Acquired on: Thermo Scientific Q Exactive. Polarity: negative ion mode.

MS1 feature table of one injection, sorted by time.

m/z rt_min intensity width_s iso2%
588.330 3.00 1.0e5 4 -
385.223 3.00 1.0e5 5 -
325.129 3.00 1.0e5 6 -
952.547 3.00 9.8e4 3 -
476.278 3.00 8.4e5 5 -
508.340 3.00 6.8e5 5 -
478.294 3.00 6.4e5 6 -
568.361 3.00 5.6e5 5 -
544.317 3.00 3.8e5 5 -
632.300 3.00 3.7e5 6 -
167.061 3.00 3.5e5 5 -
598.372 3.00 3.0e5 5 -
662.279 3.00 2.8e5 5 -
697.356 3.00 2.5e5 5 -
429.165 3.00 2.5e5 5 -
605.326 3.00 2.3e5 5 -
570.341 3.00 2.2e5 4 -
228.160 3.00 2.1e5 5 -
933.532 3.00 2.1e5 5 -
466.293 3.00 2.1e5 5 -
596.392 3.00 2.0e5 5 -
576.286 3.00 1.9e5 6 -
409.236 3.00 1.9e5 5 -
496.267 3.00 1.7e5 5 -
552.329 3.00 1.7e5 5 -
931.517 3.00 1.6e5 5 -
255.141 3.00 1.5e5 5 -
286.210 3.00 1.4e5 4 -
295.155 3.00 1.4e5 11 -
457.236 3.00 1.4e5 5 -
241.030 3.00 1.3e5 7 -
245.139 3.00 1.3e5 6 -
506.324 3.00 1.3e5 5 -
594.341 3.00 1.3e5 4 -
315.145 3.00 1.3e5 6 -
581.934 3.00 1.2e5 3 -
708.445 3.00 1.1e5 5 -
315.181 3.00 1.1e5 6 -
229.144 3.00 1.1e5 9 -
522.252 3.00 1.0e5 5 -
251.128 3.00 1.0e5 3 -
305.160 3.01 4.6e5 6 -
317.161 3.01 3.3e5 7 -
838.559 3.01 1.4e5 6 -
130.087 3.01 1.3e5 5 -
243.160 3.01 1.3e5 5 -
440.162 3.01 1.2e5 5 -
271.191 3.01 1.1e5 5 -
684.402 3.01 1.0e5 5 -
557.914 3.01 9.7e4 4 -
581.322 3.01 1.1e5 6 -
117.056 3.01 1.0e5 6 -
656.370 3.01 1.0e5 6 -
172.098 3.02 6.7e5 5 -
204.066 3.02 4.8e5 7 -
178.051 3.02 3.2e5 7 -
158.082 3.02 2.9e5 5 -
504.309 3.02 2.3e5 5 -
99.009 3.02 1.9e5 7 -
509.344 3.02 1.8e5 5 -
285.126 3.02 1.7e5 6 -
572.348 3.02 1.5e5 5 -
545.320 3.02 1.4e5 5 -
224.165 3.02 1.1e5 8 -
307.112 3.03 3.4e5 6 -
303.146 3.03 1.7e5 23 -
435.251 3.03 1.2e5 5 -
295.085 3.03 1.1e5 10 -
147.066 3.03 4.0e5 11 -
433.235 3.03 1.7e5 6 -
814.516 3.03 1.7e5 11 -
242.103 3.03 1.4e5 9 -
231.077 3.03 1.3e5 12 -
143.071 3.03 1.1e5 39 -
271.041 3.03 1.1e5 10 -
840.531 3.04 6.1e5 31 38
498.263 3.04 3.5e5 7 -
864.528 3.04 1.6e5 11 -
157.087 3.04 1.5e5 24 -
634.316 3.04 1.2e5 6 -
131.035 3.04 1.1e5 15 -
309.101 3.04 1.0e5 10 -
398.104 3.04 2.1e5 10 -
819.529 3.04 1.8e5 29 -
345.087 3.05 2.0e5 22 -
103.040 3.05 2.7e5 10 -
156.001 3.05 9.7e4 47 -
144.970 3.05 9.7e4 8 -
75.008 3.06 7.3e5 38 -
87.972 3.06 1.7e5 8 -
89.969 3.06 1.0e5 8 -
140.976 3.06 2.7e5 10 -
142.973 3.06 2.4e5 11 -
166.018 3.06 1.5e5 21 -
301.982 3.07 1.2e5 7 -
193.979 3.07 2.3e5 10 -
197.973 3.07 1.5e5 9 -
123.902 3.07 1.4e5 19 -
195.976 3.08 2.8e5 10 -
128.035 3.08 1.1e5 35 -
88.004 3.08 1.0e5 37 -
300.067 3.09 1.3e5 33 -
250.981 3.09 5.1e5 16 -
137.892 3.09 1.5e5 18 -
252.978 3.11 2.1e5 16 -
105.989 3.11 1.6e5 22 -
132.868 3.11 1.1e5 15 -
135.894 3.12 4.5e5 18 -
842.539 3.13 1.8e5 4 -
132.900 3.16 2.2e5 18 -
96.970 3.16 5.9e5 36 -
250.019 3.18 1.5e5 28 -
108.996 3.19 2.5e5 35 -
293.028 3.19 2.3e5 19 -
98.967 3.20 2.4e5 34 -
314.975 3.20 9.7e4 21 -
210.931 3.22 2.1e5 17 -
371.104 3.22 1.5e5 33 -
169.017 3.22 1.5e5 35 -
208.934 3.23 5.7e5 16 -
175.001 3.25 3.8e5 43 -
130.957 3.26 1.6e5 46 -
278.975 3.27 1.6e5 39 -
172.958 3.27 1.4e5 40 -
218.103 3.28 4.3e5 26 -
196.994 3.28 1.4e5 38 -
221.030 3.28 1.1e5 36 -
141.017 3.37 6.4e5 39 -
867.593 3.37 1.4e5 21 -
864.574 3.39 7.2e5 22 -
868.605 3.39 3.8e5 24 -
892.605 3.39 1.3e5 24 -
816.574 3.39 5.9e5 21 14
792.531 3.39 4.7e5 29 35
842.545 3.39 2.2e5 21 -
868.561 3.39 1.1e5 28 -
619.288 3.42 1.1e5 6 -
844.562 3.44 2.9e5 30 41
452.278 3.44 1.1e5 6 -
500.278 3.45 1.4e5 7 -
233.002 3.46 1.1e5 27 -
95.025 3.48 3.5e5 29 -
241.073 3.48 1.4e5 7 -
313.099 3.48 1.3e5 7 -
265.037 3.50 2.1e5 34 -
276.978 3.53 4.3e5 40 -
94.925 3.53 3.8e5 45 -
204.043 3.53 1.6e5 20 -
275.981 3.53 1.1e5 38 -
150.056 3.54 2.2e5 26 -
92.928 3.54 5.6e5 46 -
168.066 3.55 6.6e5 29 -
330.919 3.58 1.9e5 20 -
130.996 3.64 1.5e5 42 -
128.999 3.65 2.4e5 44 -
119.976 3.67 1.1e5 60 -
135.971 3.68 2.7e5 78 -
219.175 3.73 1.5e5 50 -
175.024 3.77 1.3e5 12 -
292.622 3.80 1.6e5 21 -
157.998 3.80 1.2e5 3 -
186.103 3.82 5.2e5 165 -
145.048 3.86 1.7e5 25 -
130.066 3.87 2.5e5 27 -
155.061 3.89 2.6e5 23 -
286.622 3.90 1.4e5 19 -
279.233 3.92 4.0e5 14 -
281.248 3.92 3.7e5 17 -
135.045 3.92 3.6e5 101 -
278.606 3.94 1.4e5 20 -
279.614 3.95 8.0e5 19 -
173.004 3.95 3.1e5 3 -
365.246 3.95 2.1e5 22 -
129.055 3.95 3.1e5 21 -
116.893 3.95 9.8e4 22 -
114.895 3.96 1.0e5 26 -
280.622 3.98 3.1e5 12 -
83.025 3.99 3.7e5 37 -
173.004 3.99 3.3e5 3 -
393.277 3.99 1.6e5 23 -
248.080 4.01 1.4e5 12 -
170.051 4.01 1.2e5 42 -
208.985 4.02 2.1e5 23 -
173.004 4.05 3.3e5 3 -
227.201 4.05 2.4e5 14 -
447.134 4.08 1.5e5 12 -
144.035 4.12 2.2e5 28 -
236.105 4.13 2.2e5 10 -
221.154 4.14 1.6e5 12 -
146.032 4.14 1.5e5 27 -
199.170 4.16 3.5e5 12 -
295.609 4.17 3.3e5 18 -
118.001 4.17 1.8e5 192 -
127.999 4.17 1.3e5 12 -
159.030 4.18 4.2e5 17 -
531.299 4.18 1.3e5 15 -
160.040 4.18 1.1e5 40 -
161.009 4.19 7.7e5 22 -
96.960 4.20 2.0e5 1 -
250.993 4.21 3.2e5 16 -
264.008 4.21 2.1e5 19 -
190.014 4.21 2.1e5 14 -
287.611 4.21 1.6e5 20 -
116.004 4.23 2.8e5 198 -
171.139 4.23 3.9e5 10 -
179.035 4.25 4.1e5 9 -
172.040 4.25 3.0e5 11 -
155.107 4.25 1.9e5 7 -
106.041 4.25 3.0e5 10 -
107.050 4.25 1.4e5 10 -
417.231 4.26 1.8e5 7 -
177.040 4.26 4.1e5 10 -
531.272 4.28 1.4e5 5 -
233.002 4.28 1.2e5 10 -
163.076 4.28 9.7e4 7 -
192.049 4.28 2.8e5 6 -
369.068 4.28 1.3e5 7 39
202.090 4.28 1.2e5 6 -
333.091 4.29 4.9e5 6 -
509.288 4.29 1.1e5 5 -
507.272 4.29 2.5e5 5 -
429.337 4.29 1.2e5 4 -
554.316 4.29 1.0e5 6 -
267.090 4.30 5.0e5 6 -
381.192 4.30 1.2e5 6 -
243.046 4.30 1.2e5 6 -
560.334 4.30 1.1e5 7 -
129.092 4.31 3.7e5 7 -
148.040 4.31 2.6e5 128 -
265.075 4.31 7.8e5 6 -
334.252 4.31 3.3e5 4 35
766.538 4.31 2.0e5 4 -
358.296 4.31 1.7e5 4 -
762.507 4.32 6.0e5 4 -
255.052 4.32 2.1e5 4 -
171.102 4.32 1.0e5 35 -
115.076 4.32 5.5e5 24 -
738.507 4.32 4.0e5 4 13
764.522 4.32 2.4e5 4 -
215.015 4.32 2.0e5 9 -
888.529 4.33 1.0e5 4 36
864.530 4.35 2.5e5 5 -
868.561 4.35 2.0e5 7 42
888.574 4.35 1.5e5 5 -
866.541 4.35 1.1e5 6 -
845.567 4.35 2.8e5 9 -
843.535 4.35 1.6e5 5 -
892.605 4.35 1.5e5 7 20
426.185 4.35 1.2e5 6 32
844.564 4.37 5.8e5 9 -
868.606 4.37 4.3e5 8 13
846.560 4.37 2.4e5 8 -
864.574 4.38 7.7e5 7 -
96.970 4.38 2.1e5 48 -
313.099 4.40 1.9e5 7 -
147.066 4.40 1.1e5 12 -
843.547 4.41 1.5e5 6 -
867.593 4.41 1.3e5 7 -
136.891 4.41 1.2e5 29 -
814.515 4.42 2.1e5 6 -
838.559 4.42 1.6e5 6 -
112.985 4.42 1.3e5 113 -
134.894 4.46 4.1e5 29 -
790.516 4.46 1.4e5 6 -
820.563 4.49 1.4e5 9 -
844.605 4.49 1.2e5 9 -
94.980 4.50 5.8e5 33 -
121.040 4.51 3.5e5 16 -
141.017 4.51 2.1e5 70 -
173.004 4.55 3.7e5 36 -
179.038 4.66 5.1e5 85 -
219.175 4.69 1.6e5 127 -
173.004 4.75 3.7e5 10 -
173.004 4.83 3.4e5 2 -
105.989 4.84 1.8e5 142 -
224.007 4.87 1.9e5 159 -
222.010 4.95 1.5e5 150 -
173.004 4.96 3.4e5 3 -
171.004 5.09 1.3e5 178 -
173.004 5.12 3.6e5 8 -
169.007 5.22 1.2e5 182 -
115.003 5.38 1.0e5 49 -
173.004 5.56 3.6e5 29 -
295.609 5.72 2.7e5 61 -
153.981 6.18 1.4e5 63 -
138.056 6.43 3.1e5 78 -
151.059 6.50 1.5e5 74 -
166.051 6.59 5.4e5 82 -
206.040 6.60 4.4e5 79 -
169.070 6.61 4.8e5 81 -
330.919 6.62 1.1e5 121 -
122.061 6.67 2.0e5 78 -
205.046 6.68 1.1e5 64 -
213.051 6.72 1.2e5 66 -
330.156 6.95 2.0e5 16 -
236.105 6.96 2.4e5 17 -
221.154 6.97 1.7e5 17 -
840.002 6.97 1.3e5 14 -
331.149 6.98 3.4e5 15 -
515.326 6.99 1.1e5 26 -
839.003 7.01 1.1e5 32 -
783.670 7.01 9.9e4 21 -
838.005 7.06 2.3e5 51 -
659.996 7.09 1.0e5 4 -
838.504 7.12 1.0e5 3 -
267.090 7.14 1.3e5 11 -
676.997 7.15 1.1e5 2 -
254.623 7.15 1.1e5 3 -
286.604 7.15 4.9e5 4 -
265.075 7.15 2.0e5 9 -
243.046 7.15 1.6e5 9 -
885.549 7.16 7.3e5 4 18
923.503 7.16 3.0e5 4 25
241.030 7.16 2.9e5 9 -
122.976 7.16 5.1e5 7 -
83.025 7.16 3.1e5 11 -
343.149 7.16 2.8e5 4 -
208.986 7.16 2.3e5 23 -
335.152 7.16 2.0e5 4 -
161.009 7.16 1.5e5 4 -
334.162 7.16 1.3e5 1 -
136.051 7.16 1.1e5 59 -
328.162 7.17 5.7e5 3 -
336.159 7.17 4.5e5 4 -
461.249 7.17 4.3e5 4 -
341.170 7.17 3.6e5 3 -
348.177 7.17 3.1e5 3 -
857.517 7.17 2.7e5 4 27
142.998 7.17 2.6e5 17 -
294.601 7.17 2.4e5 4 -
580.360 7.17 2.2e5 4 -
572.348 7.17 1.6e5 5 -
71.013 7.17 1.5e5 7 -
498.262 7.17 1.4e5 5 -
448.216 7.17 1.4e5 2 -
183.060 7.17 1.4e5 54 -
806.497 7.17 1.4e5 5 -
226.012 7.17 1.1e5 5 -
140.986 7.17 1.1e5 8 -
503.132 7.17 1.0e5 4 -
243.027 7.17 1.0e5 8 -
438.231 7.17 9.9e4 3 -
643.288 7.17 4.3e5 4 -
117.019 7.17 3.4e5 5 -
534.304 7.17 2.9e5 4 -
329.170 7.17 2.4e5 4 -
626.347 7.17 2.3e5 4 37
546.314 7.17 2.0e5 4 -
697.357 7.17 2.0e5 4 -
514.662 7.17 1.8e5 3 -
356.175 7.17 1.7e5 4 -
189.004 7.17 1.7e5 5 -
446.201 7.17 1.7e5 3 -
488.246 7.17 1.6e5 3 -
289.617 7.17 1.6e5 3 -
460.216 7.17 1.6e5 3 -
490.264 7.17 1.4e5 3 -
462.232 7.17 1.3e5 4 -
581.320 7.17 1.3e5 5 -
811.531 7.17 1.3e5 5 -
883.532 7.17 1.2e5 5 -
933.533 7.17 1.2e5 4 -
542.243 7.17 1.2e5 3 -
558.761 7.17 1.2e5 2 -
294.619 7.17 1.2e5 4 -
337.167 7.17 1.1e5 4 -
592.225 7.17 1.1e5 4 -
464.247 7.17 1.0e5 4 -
508.340 7.18 6.3e5 5 -
410.200 7.18 6.2e5 4 -
528.308 7.18 3.2e5 4 -
467.155 7.18 3.0e5 3 -
526.293 7.18 2.5e5 4 -
314.081 7.18 2.5e5 4 -
317.160 7.18 2.4e5 4 -
834.527 7.18 1.9e5 5 -
645.303 7.18 1.7e5 4 -
597.305 7.18 1.7e5 5 -
327.154 7.18 1.6e5 4 -
327.181 7.18 1.5e5 4 -
297.614 7.18 1.4e5 5 -
435.251 7.18 1.3e5 5 -
319.176 7.18 1.3e5 5 -
329.087 7.18 1.3e5 3 -
349.167 7.18 1.2e5 5 -
220.031 7.18 1.1e5 17 -
188.035 7.18 1.1e5 4 -
313.238 7.18 1.1e5 3 -
585.352 7.18 9.8e4 4 -
476.278 7.19 6.5e5 4 -
478.294 7.19 4.8e5 4 -
123.902 7.19 3.5e5 5 -
260.104 7.19 2.2e5 5 -
544.266 7.19 2.1e5 5 -
513.911 7.19 1.9e5 3 -
466.293 7.19 1.9e5 4 -
242.176 7.19 1.6e5 4 -
270.618 7.19 1.6e5 3 -
437.267 7.19 1.4e5 4 -
457.236 7.19 1.4e5 5 -
